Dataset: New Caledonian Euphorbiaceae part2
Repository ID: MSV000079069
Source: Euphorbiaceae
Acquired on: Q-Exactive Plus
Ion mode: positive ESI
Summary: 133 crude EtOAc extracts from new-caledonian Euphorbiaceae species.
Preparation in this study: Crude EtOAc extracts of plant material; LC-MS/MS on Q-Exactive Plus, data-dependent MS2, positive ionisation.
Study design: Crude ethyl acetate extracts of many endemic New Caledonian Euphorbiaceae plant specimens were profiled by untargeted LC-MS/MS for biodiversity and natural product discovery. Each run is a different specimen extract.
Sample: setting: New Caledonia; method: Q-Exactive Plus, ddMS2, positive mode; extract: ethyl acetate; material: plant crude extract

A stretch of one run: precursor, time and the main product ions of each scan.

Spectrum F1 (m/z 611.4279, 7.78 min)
mz = np.array([81.0703, 122.8963, 165.1136, 235.1306, 275.1599, 301.2978, 312.9293, 315.1927, 316.1963, 317.2087, 319.2257, 331.1884, 333.2036, 333.2408, 334.2066, 335.2182, 513.3817, 593.4179, 611.4260])
i = np.array([27, 21, 25, 448, 93, 29, 25, 407, 43, 148, 28, 31, 1000, 40, 133, 34, 25, 200, 201])

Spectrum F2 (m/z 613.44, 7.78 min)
mz = np.array([57.0707, 67.0548, 69.0705, 81.0704, 89.0602, 95.0860, 107.0860, 109.1013, 121.1016, 135.1171, 195.0986, 235.1302, 236.1337, 255.2319, 315.1932, 316.1964, 317.2084, 318.2115, 319.2242, 333.2035, 334.2068, 335.2188, 336.2230, 337.2346, 338.2370, 594.4207, 595.4259, 613.4449])
i = np.array([33, 32, 32, 45, 199, 34, 31, 34, 34, 38, 81, 332, 174, 38, 142, 169, 771, 136, 185, 462, 460, 1000, 50, 424, 34, 149, 85, 600])

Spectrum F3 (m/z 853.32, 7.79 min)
mz = np.array([81.0704, 95.0860, 105.0339, 107.0860, 121.0288, 121.1014, 122.0320, 177.1640, 179.0857, 195.0809, 195.1746, 197.0962, 208.0884, 225.0910, 231.0572, 235.0523, 243.0574, 245.0366, 246.0431, 247.0520, 259.0522, 261.0681, 263.0469, 264.0541, 271.0522, 287.0475, 289.0627, 299.0475])
i = np.array([28, 51, 253, 29, 1000, 29, 34, 34, 26, 37, 50, 30, 40, 49, 109, 31, 127, 252, 50, 31, 197, 29, 40, 38, 139, 42, 31, 42])

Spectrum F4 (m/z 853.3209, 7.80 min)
mz = np.array([81.0705, 95.0860, 105.0340, 107.0860, 121.0288, 121.1015, 122.0320, 177.1638, 179.0855, 195.0808, 195.1744, 196.0883, 197.0959, 208.0883, 225.0911, 229.0411, 231.0573, 243.0575, 245.0361, 246.0419, 247.0304, 259.0523, 260.0561, 263.0471, 264.0540, 271.0522, 287.0468, 299.0470])
i = np.array([31, 41, 243, 27, 1000, 25, 78, 33, 26, 35, 45, 25, 29, 39, 48, 25, 87, 102, 187, 64, 30, 158, 36, 28, 31, 92, 28, 30])

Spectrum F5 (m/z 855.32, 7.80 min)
mz = np.array([81.0705, 95.0861, 105.0340, 106.0374, 121.0288, 121.1016, 122.0321, 177.1638, 195.0806, 195.1748, 197.0961, 208.0882, 225.0907, 231.0576, 233.0542, 243.0582, 244.0614, 245.0363, 245.0556, 246.0407, 247.0324, 248.0381, 259.0530, 260.0567, 261.0489, 271.0527, 272.0558, 273.0491])
i = np.array([34, 47, 256, 32, 1000, 28, 132, 37, 34, 44, 30, 34, 49, 41, 57, 45, 28, 78, 55, 54, 126, 25, 78, 39, 115, 42, 26, 66])

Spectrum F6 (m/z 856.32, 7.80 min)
mz = np.array([65.0393, 81.0706, 95.0861, 105.0340, 106.0372, 107.0861, 121.0288, 122.0321, 177.1637, 179.0862, 195.0806, 195.1743, 196.0883, 197.0962, 208.0881, 225.0911, 233.0544, 245.0563, 247.0332, 248.0389, 249.0491, 259.0539, 261.0490, 262.0520, 265.0430, 266.0509, 273.0495, 301.0442])
i = np.array([28, 35, 45, 248, 29, 28, 1000, 133, 29, 26, 39, 38, 26, 30, 34, 45, 84, 90, 201, 59, 28, 29, 145, 30, 29, 33, 88, 34])

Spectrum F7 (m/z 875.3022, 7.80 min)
mz = np.array([81.0705, 95.0863, 105.0342, 121.0287, 122.0325, 143.0107, 247.0339, 248.0385, 259.0522, 263.1621, 281.1727, 282.1767, 357.0509, 375.0613, 497.0957, 567.2087, 585.2184, 593.4176, 597.2175, 603.2310, 615.2341, 616.2346, 633.2440, 634.2519, 737.2696, 738.2709, 755.2814, 756.2844])
i = np.array([27, 26, 79, 246, 55, 20, 25, 23, 50, 155, 1000, 86, 64, 179, 57, 26, 56, 56, 96, 79, 254, 22, 682, 113, 99, 28, 980, 234])

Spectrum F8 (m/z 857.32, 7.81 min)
mz = np.array([65.0393, 81.0704, 95.0861, 105.0340, 106.0373, 107.0861, 121.0288, 121.1014, 122.0321, 123.0336, 195.1747, 197.0958, 208.0884, 225.0910, 226.0945, 233.0541, 234.0573, 245.0555, 246.0612, 247.0335, 248.0378, 249.0474, 261.0493, 262.0524, 265.0438, 266.0505, 273.0492, 274.0526])
i = np.array([31, 35, 51, 240, 55, 28, 1000, 30, 256, 31, 36, 31, 34, 44, 30, 76, 42, 85, 41, 176, 107, 34, 143, 79, 32, 42, 82, 52])

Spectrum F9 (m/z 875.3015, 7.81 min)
mz = np.array([121.0289, 229.9927, 263.1603, 281.1726, 282.1761, 357.0498, 375.0634, 497.0986, 597.2214, 603.2393, 615.2347, 616.2341, 617.2335, 633.2440, 634.2469, 635.2412, 737.2681, 738.2734, 739.2576, 755.1494, 755.2814, 756.2836, 757.2797])
i = np.array([107, 22, 145, 1000, 140, 31, 130, 55, 34, 47, 188, 92, 61, 382, 207, 105, 94, 23, 25, 21, 539, 362, 220])

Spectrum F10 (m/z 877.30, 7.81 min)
mz = np.array([95.0859, 105.0338, 121.0287, 122.0327, 263.1620, 281.1724, 282.1754, 283.1780, 375.0596, 377.0588, 499.0945, 599.2206, 605.2331, 615.2255, 616.2359, 617.2303, 633.2370, 634.2471, 635.2449, 636.2416, 738.2692, 739.2722, 755.2736, 756.2836, 757.2794, 758.2848])
i = np.array([21, 65, 101, 20, 118, 1000, 282, 30, 35, 78, 31, 88, 35, 30, 72, 137, 103, 195, 397, 55, 74, 138, 60, 385, 679, 143])

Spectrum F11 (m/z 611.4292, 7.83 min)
mz = np.array([57.0709, 67.0552, 79.0549, 152.0254, 195.0998, 221.1157, 223.8420, 235.1311, 255.2332, 283.2637, 284.2664, 311.2946, 315.1934, 317.2074, 319.2268, 331.1893, 333.2047, 334.2061, 335.2186, 522.7227, 611.4287])
i = np.array([34, 32, 35, 33, 302, 147, 33, 299, 78, 987, 247, 186, 194, 44, 34, 55, 1000, 48, 60, 31, 344])

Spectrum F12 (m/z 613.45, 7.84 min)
mz = np.array([67.0548, 68.9335, 81.0706, 89.0602, 235.1302, 284.2665, 301.2144, 315.1928, 317.2080, 319.2235, 333.2032, 334.2086, 335.2190, 336.2224, 337.2349, 418.3486, 595.4329])
i = np.array([33, 30, 43, 84, 492, 38, 42, 45, 669, 232, 272, 74, 1000, 68, 180, 39, 39])

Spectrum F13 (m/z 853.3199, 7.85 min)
mz = np.array([81.0703, 95.0860, 105.0338, 121.0286, 121.1011, 122.0321, 177.1636, 179.0858, 195.0807, 195.1739, 196.0873, 197.0961, 208.0880, 224.0834, 225.0905, 229.0416, 231.0569, 235.0520, 243.0569, 245.0363, 246.0431, 247.0520, 259.0518, 261.0677, 271.0522, 287.0473, 289.0624, 299.0469])
i = np.array([38, 53, 239, 1000, 27, 38, 33, 26, 28, 45, 23, 35, 25, 25, 52, 26, 107, 29, 126, 233, 57, 27, 194, 34, 132, 30, 30, 36])

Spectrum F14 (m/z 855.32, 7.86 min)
mz = np.array([65.0391, 81.0703, 95.0860, 105.0338, 106.0371, 107.0859, 121.0286, 121.1013, 122.0319, 177.1640, 179.0850, 195.0810, 195.1742, 197.0959, 208.0880, 225.0908, 231.0574, 233.0527, 243.0575, 245.0326, 245.0589, 246.0400, 247.0324, 259.0524, 260.0557, 261.0485, 271.0524, 273.0484])
i = np.array([24, 39, 50, 243, 32, 33, 1000, 26, 104, 30, 31, 28, 36, 29, 34, 50, 40, 46, 49, 61, 51, 63, 124, 66, 37, 84, 35, 63])

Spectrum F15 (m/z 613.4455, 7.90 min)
mz = np.array([57.0707, 67.0548, 69.0707, 81.0706, 83.0858, 89.0605, 119.0856, 121.1018, 133.0856, 135.1167, 145.1013, 161.1325, 235.1308, 263.2866, 315.1939, 317.2089, 319.2244, 320.2289, 333.2037, 334.2075, 335.2195, 336.2226, 337.2352, 337.7490, 595.4288, 613.4389])
i = np.array([38, 37, 35, 41, 27, 133, 32, 33, 26, 26, 34, 34, 371, 24, 101, 359, 597, 36, 494, 90, 1000, 54, 40, 25, 49, 391])

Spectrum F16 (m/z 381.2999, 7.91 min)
mz = np.array([55.0550, 57.0343, 57.0706, 67.0549, 69.0705, 71.0497, 71.0862, 79.0548, 81.0704, 83.0860, 85.0653, 85.1016, 93.0703, 95.0860, 97.0650, 97.1016, 107.0859, 109.1015, 111.0805, 111.1171, 121.1014, 123.1170, 125.0965, 135.1169, 147.1170, 149.1325, 159.1169, 163.1476])
i = np.array([496, 55, 304, 608, 1000, 43, 178, 212, 875, 856, 57, 84, 338, 953, 77, 572, 290, 480, 53, 131, 506, 142, 41, 400, 42, 159, 41, 57])

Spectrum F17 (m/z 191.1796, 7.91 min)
mz = np.array([55.0549, 57.0706, 67.0548, 69.0705, 79.0547, 81.0704, 83.0862, 93.0704, 95.0860, 97.1016, 107.0859, 109.1015, 110.0718, 111.0795, 111.1171, 121.1014, 122.0715, 122.1049, 123.1170, 133.1012, 135.1169, 136.1205, 149.0822, 149.1325, 150.1027, 151.0977, 163.1483, 191.1795])
i = np.array([46, 37, 23, 220, 32, 104, 114, 166, 644, 83, 340, 283, 34, 22, 23, 579, 23, 25, 56, 34, 566, 28, 81, 119, 28, 34, 23, 1000])

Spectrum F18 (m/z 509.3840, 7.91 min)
mz = np.array([55.0550, 57.0707, 67.0549, 69.0341, 69.0705, 71.0861, 79.0548, 81.0704, 83.0861, 85.1014, 89.0602, 93.0704, 95.0860, 97.1016, 98.1049, 107.0859, 109.1015, 111.0808, 111.1172, 121.1014, 123.1171, 125.0963, 135.0805, 135.1169, 149.1328, 153.0907, 171.1017, 189.1122])
i = np.array([380, 95, 295, 74, 350, 50, 136, 326, 538, 29, 34, 147, 304, 1000, 36, 275, 164, 49, 53, 169, 37, 711, 63, 132, 43, 32, 68, 87])

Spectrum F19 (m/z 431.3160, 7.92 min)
mz = np.array([57.0705, 67.0548, 69.0706, 71.0862, 81.0705, 83.0860, 91.0546, 93.0704, 95.0861, 97.1016, 105.0701, 107.0859, 109.1014, 119.0862, 121.0652, 133.1014, 135.1170, 137.0597, 151.0756, 151.1119, 161.0961, 161.1327, 165.0910, 167.0704, 179.1068, 180.1102, 311.2944, 312.2980])
i = np.array([48, 38, 65, 39, 62, 34, 34, 145, 61, 41, 33, 264, 55, 30, 68, 401, 208, 33, 57, 39, 366, 31, 41, 70, 1000, 50, 272, 88])

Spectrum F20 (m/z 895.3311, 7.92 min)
mz = np.array([65.0393, 81.0704, 95.0859, 105.0338, 107.0859, 121.0286, 121.1013, 122.0319, 177.1636, 195.1740, 207.0801, 208.0882, 225.0907, 229.0414, 231.0559, 235.0740, 236.0823, 243.0570, 245.0363, 246.0426, 247.0515, 253.0855, 259.0519, 261.0675, 271.0519, 287.0472, 289.0623, 299.0471])
i = np.array([25, 33, 51, 369, 31, 1000, 27, 34, 25, 43, 26, 47, 37, 30, 26, 35, 25, 222, 255, 41, 29, 34, 57, 27, 285, 37, 42, 128])

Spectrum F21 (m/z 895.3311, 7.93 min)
mz = np.array([65.0392, 81.0704, 95.0859, 105.0339, 106.0372, 107.0858, 121.0287, 121.1011, 122.0320, 177.1639, 195.1746, 207.0798, 208.0881, 225.0909, 235.0755, 236.0826, 243.0571, 244.0605, 245.0356, 246.0410, 247.0303, 253.0854, 259.0518, 271.0520, 272.0554, 273.0491, 287.0468, 299.0469])
i = np.array([32, 36, 40, 350, 26, 31, 1000, 27, 79, 27, 45, 27, 57, 38, 33, 26, 183, 35, 204, 58, 31, 31, 49, 230, 50, 42, 32, 99])

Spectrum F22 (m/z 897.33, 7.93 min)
mz = np.array([65.0391, 81.0704, 93.0704, 95.0859, 105.0339, 106.0372, 107.0859, 121.0286, 122.0319, 179.0856, 195.1745, 208.0876, 225.0910, 235.0748, 243.0571, 244.0613, 245.0357, 245.0554, 246.0400, 247.0326, 253.0858, 259.0540, 271.0521, 272.0556, 273.0489, 299.0479, 300.0501, 301.0443])
i = np.array([32, 36, 29, 50, 354, 42, 32, 1000, 135, 31, 36, 43, 38, 31, 95, 53, 78, 87, 54, 128, 28, 27, 91, 55, 140, 44, 27, 59])

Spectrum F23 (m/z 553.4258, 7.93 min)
mz = np.array([55.0550, 67.0549, 69.0705, 79.0548, 81.0704, 83.0861, 91.0546, 93.0704, 95.0860, 105.0702, 107.0860, 109.1015, 119.0858, 121.1015, 131.0857, 133.1013, 135.1169, 143.0856, 145.1012, 147.1169, 157.1013, 159.1167, 161.1325, 171.1167, 173.1324, 183.1167, 185.1327, 275.2016])
i = np.array([322, 615, 388, 398, 1000, 328, 452, 608, 914, 579, 529, 416, 717, 563, 450, 985, 366, 256, 584, 565, 350, 470, 256, 357, 322, 244, 320, 273])

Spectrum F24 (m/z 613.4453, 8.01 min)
mz = np.array([67.0556, 68.0815, 81.0712, 89.0608, 95.0864, 107.0868, 119.1157, 195.1013, 221.1176, 235.1333, 301.2188, 315.1970, 317.2113, 333.2062, 335.2224, 388.8618, 394.0874, 613.4470])
i = np.array([45, 40, 68, 72, 48, 61, 38, 79, 179, 174, 59, 52, 222, 271, 1000, 43, 42, 718])

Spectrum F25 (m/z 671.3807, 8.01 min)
mz = np.array([57.0711, 69.0348, 71.0868, 85.1025, 105.0348, 197.0978, 199.1138, 207.1183, 211.1135, 220.1265, 221.1344, 223.1142, 224.1198, 225.1293, 235.1503, 237.1291, 238.1360, 239.1449, 248.1214, 249.1288, 253.1244, 253.1609, 254.1295, 263.1453, 266.1321, 267.1398, 281.1561, 291.1406])
i = np.array([547, 199, 571, 527, 1000, 129, 101, 101, 198, 122, 250, 154, 137, 338, 190, 134, 145, 312, 168, 313, 390, 168, 114, 399, 191, 276, 271, 116])

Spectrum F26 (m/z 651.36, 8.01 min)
mz = np.array([57.0712, 69.0347, 71.0868, 85.1025, 95.0503, 105.0348, 197.0976, 201.0931, 209.0975, 211.1134, 213.1292, 222.1063, 223.1139, 236.1217, 237.1295, 239.1088, 241.1248, 247.1140, 249.0932, 250.1013, 251.1452, 255.1399, 261.1294, 264.1171, 265.1246, 267.1024, 279.1404, 283.1347])
i = np.array([884, 133, 869, 702, 93, 1000, 70, 87, 55, 108, 59, 53, 96, 105, 279, 127, 68, 79, 89, 116, 134, 62, 96, 155, 663, 65, 365, 79])

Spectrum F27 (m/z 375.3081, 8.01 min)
mz = np.array([55.0555, 57.0712, 67.0555, 69.0712, 71.0869, 81.0711, 83.0868, 95.0869, 107.0867, 109.1026, 155.0868, 157.1027, 181.1023, 183.1183, 195.1186, 197.1339, 207.1187, 209.1343, 211.1501, 221.1345, 223.1504, 234.1425, 235.1503, 249.1659, 250.1732, 251.1813, 263.1822, 375.3077])
i = np.array([61, 172, 29, 1000, 29, 57, 248, 58, 42, 45, 52, 259, 29, 46, 93, 48, 74, 102, 43, 73, 85, 30, 143, 294, 209, 117, 30, 143])

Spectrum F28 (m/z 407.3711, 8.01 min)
mz = np.array([67.0555, 69.0712, 81.0712, 83.0869, 93.0710, 95.0869, 105.0713, 107.0868, 109.1025, 119.0868, 121.1026, 123.1183, 133.1025, 135.1183, 137.1335, 145.1020, 147.1183, 149.1340, 159.1184, 161.1341, 163.1494, 173.1343, 175.1496, 187.1498, 189.1655, 213.1652, 215.1815, 407.3712])
i = np.array([182, 734, 1000, 245, 312, 879, 282, 539, 763, 262, 574, 410, 299, 391, 222, 227, 348, 371, 391, 311, 177, 381, 284, 244, 197, 174, 214, 327])

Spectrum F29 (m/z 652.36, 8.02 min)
mz = np.array([57.0712, 69.0348, 71.0868, 85.1025, 95.0505, 105.0348, 106.0382, 197.0979, 201.0932, 211.1134, 223.1133, 236.1214, 237.1295, 238.1333, 239.1088, 247.1131, 249.0934, 250.1012, 251.1074, 251.1453, 255.1408, 261.1294, 264.1164, 265.1245, 266.1280, 279.1405, 280.1439, 283.1354])
i = np.array([864, 136, 792, 715, 92, 1000, 109, 66, 85, 90, 93, 77, 287, 67, 122, 93, 71, 101, 72, 118, 64, 82, 142, 595, 166, 283, 86, 76])

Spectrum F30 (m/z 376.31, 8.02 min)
mz = np.array([55.0555, 57.0711, 69.0712, 70.0745, 71.0868, 81.0712, 83.0868, 95.0869, 107.0867, 109.1025, 155.0867, 157.1026, 158.1059, 183.1185, 195.1188, 197.1341, 207.1189, 209.1343, 211.1500, 221.1342, 223.1500, 235.1501, 236.1543, 249.1660, 250.1721, 251.1803, 252.1852, 376.3114])
i = np.array([62, 175, 1000, 70, 32, 66, 243, 61, 35, 37, 40, 246, 48, 39, 91, 50, 78, 88, 42, 67, 69, 125, 50, 253, 214, 130, 38, 65])
